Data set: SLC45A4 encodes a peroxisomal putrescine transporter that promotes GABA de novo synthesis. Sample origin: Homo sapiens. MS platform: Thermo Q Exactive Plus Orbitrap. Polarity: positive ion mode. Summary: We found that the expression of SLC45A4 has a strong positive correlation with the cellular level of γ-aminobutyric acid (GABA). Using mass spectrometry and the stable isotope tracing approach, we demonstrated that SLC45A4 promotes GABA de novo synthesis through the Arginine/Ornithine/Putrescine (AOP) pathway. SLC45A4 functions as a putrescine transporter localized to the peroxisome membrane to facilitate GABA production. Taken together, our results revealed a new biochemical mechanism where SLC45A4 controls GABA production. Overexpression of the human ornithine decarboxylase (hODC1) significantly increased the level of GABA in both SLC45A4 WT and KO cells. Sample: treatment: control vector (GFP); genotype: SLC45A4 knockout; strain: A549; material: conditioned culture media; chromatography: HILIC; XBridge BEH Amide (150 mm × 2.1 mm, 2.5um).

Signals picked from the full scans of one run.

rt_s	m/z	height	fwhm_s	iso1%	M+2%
594	299.110	1.3e5	224	-	-
594	267.120	3.8e4	17	-	-
594	158.097	3.8e4	3	-	-
594	247.034	8.9e4	95	-	-
594	237.196	8.3e4	544	-	-
594	393.298	5.7e4	336	-	-
594	112.112	4.6e4	210	-	-
594	248.170	3.8e4	15	-	-
595	160.062	4.5e4	84	-	-
595	185.165	3.8e4	59	-	-
595	254.005	1.6e5	65	-	-
596	119.086	5.2e4	54	-	-
598	481.317	4.3e4	27	-	-
598	302.196	3.8e4	7	-	-
598	259.115	4.0e4	23	-	-
600	203.934	6.3e4	67	-	-
600	584.357	3.8e4	20	-	-
601	233.079	8.6e4	348	-	-
601	264.060	8.1e4	99	-	-
601	124.097	3.9e4	53	-	-
602	241.050	4.5e4	22	-	-
604	178.986	3.8e4	15	-	-
604	186.995	3.8e4	49	-	-
605	263.013	8.9e4	36	-	-
607	230.139	4.2e4	44	-	-
609	195.155	1.1e5	25	-	-
610	269.016	1.3e5	64	-	-
610	301.056	4.1e4	51	-	-
613	184.889	5.8e4	61	-	-
614	245.099	4.5e4	60	-	-
617	107.967	7.7e4	209	-	-
618	163.983	4.6e4	48	-	-
620	208.935	4.3e4	53	-	-
621	540.330	4.0e4	5	-	-
622	230.989	1.0e5	66	-	-
624	214.984	4.3e4	49	-	-
624	224.164	4.1e4	13	-	-
628	182.978	1.7e5	68	-	-
628	650.396	4.2e4	5	-	-
628	207.018	3.9e4	3	-	-
637	205.033	4.3e4	55	-	-
637	178.134	3.8e4	8	-	-
637	385.210	3.7e4	9	-	-
639	584.356	4.2e4	24	-	-
641	185.165	3.9e4	10	-	-
641	117.030	3.8e4	2	-	-
641	226.165	3.9e4	13	-	-
642	540.330	4.4e4	20	-	-
642	328.212	4.1e4	37	-	-
642	503.330	4.1e4	12	-	-
643	343.039	7.1e4	30	-	-
643	481.317	5.6e4	30	-	-
643	123.100	4.9e4	140	-	-
643	141.102	4.6e4	582	-	-
643	385.090	6.9e4	197	-	-
643	293.116	4.7e4	16	-	-
643	134.118	3.9e4	55	-	-
644	259.116	6.4e4	49	-	-
644	157.083	5.0e4	94	-	-
644	301.088	4.9e4	14	-	-
644	213.160	4.4e4	89	-	-
644	248.170	3.9e4	13	-	-
644	335.181	5.1e4	183	-	-
644	460.276	4.7e4	25	-	-
644	117.066	4.2e4	33	-	-
644	179.132	4.2e4	2	-	-
644	146.165	3.9e4	6	-	-
644	206.129	4.2e4	4	-	-
645	176.116	7.0e4	24	-	-
645	650.396	5.0e4	27	-	-
645	340.144	4.2e4	15	-	-
645	372.259	3.9e4	13	-	-
645	183.143	1.5e5	24	-	-
645	197.101	1.2e5	27	-	-
645	84.056	4.3e4	73	-	-
645	215.125	7.5e4	191	-	-
645	179.128	3.9e4	8	-	-
645	150.113	3.8e4	13	-	-
646	197.128	3.8e4	54	-	-
646	361.271	6.3e4	22	-	-
646	210.113	4.0e4	15	-	-
646	200.201	3.9e4	12	-	-
647	129.114	8.2e4	29	-	-
647	222.149	3.9e4	18	-	-
647	401.207	1.1e5	179	-	-
647	136.111	8.6e4	31	-	-
647	146.092	8.5e4	45	-	-
647	167.118	5.3e4	420	-	-
647	182.145	5.5e4	24	-	-
647	153.103	4.4e4	12	-	-
648	404.249	4.3e4	35	-	-
648	148.110	4.0e4	3	-	-
648	400.254	3.8e4	3	-	-
648	282.118	4.3e4	164	-	-
649	185.111	3.9e4	4	-	-
649	89.048	3.9e4	5	-	-
649	112.087	1.0e5	35	-	-
649	131.101	4.6e4	24	-	-
650	131.111	1.1e5	32	-	-
650	181.216	9.4e4	25	-	-
